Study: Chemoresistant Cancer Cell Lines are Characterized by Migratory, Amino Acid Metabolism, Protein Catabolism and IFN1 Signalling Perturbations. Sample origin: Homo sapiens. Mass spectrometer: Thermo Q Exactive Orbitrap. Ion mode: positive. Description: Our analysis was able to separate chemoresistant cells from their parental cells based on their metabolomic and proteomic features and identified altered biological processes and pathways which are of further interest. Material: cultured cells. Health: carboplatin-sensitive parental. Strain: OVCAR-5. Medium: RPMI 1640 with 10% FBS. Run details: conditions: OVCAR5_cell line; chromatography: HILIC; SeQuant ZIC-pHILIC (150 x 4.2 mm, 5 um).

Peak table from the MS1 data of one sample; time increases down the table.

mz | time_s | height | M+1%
171.1491 | 448 | 6.5e5 | -
149.0232 | 449 | 1.0e6 | -
145.0013 | 450 | 2.4e6 | -
144.9579 | 450 | 1.6e6 | -
215.0353 | 450 | 1.3e6 | -
144.9352 | 450 | 1.3e6 | -
147.0000 | 450 | 1.1e6 | -
589.6458 | 450 | 6.4e5 | -
445.1653 | 450 | 6.4e5 | -
246.8761 | 450 | 6.2e5 | -
233.9536 | 450 | 6.1e5 | -
333.8114 | 450 | 6.1e5 | -
145.0295 | 451 | 1.3e6 | -
217.0335 | 451 | 8.7e5 | -
147.0294 | 451 | 6.3e5 | -
774.6348 | 452 | 8.6e5 | -
241.9984 | 452 | 5.8e5 | -
719.5755 | 452 | 5.8e5 | -
146.0272 | 454 | 2.5e6 | -
121.0396 | 454 | 9.5e5 | -
600.4047 | 455 | 1.4e6 | -
419.0570 | 455 | 7.7e5 | -
224.0586 | 455 | 5.7e5 | -
139.0503 | 457 | 2.0e6 | -
104.9589 | 457 | 8.8e5 | -
209.1649 | 457 | 7.0e5 | -
422.7443 | 457 | 6.3e5 | -
240.7936 | 457 | 5.9e5 | -
134.0812 | 458 | 1.8e6 | -
272.2335 | 458 | 6.0e5 | -
134.0600 | 459 | 2.2e6 | -
144.9592 | 460 | 1.8e6 | -
475.3260 | 460 | 1.1e6 | -
208.0638 | 460 | 1.1e6 | -
505.7118 | 460 | 7.8e5 | -
286.1034 | 460 | 7.0e5 | -
235.8883 | 460 | 6.6e5 | -
340.2171 | 461 | 6.4e5 | -
137.0459 | 462 | 3.2e6 | -
144.9666 | 462 | 2.4e6 | -
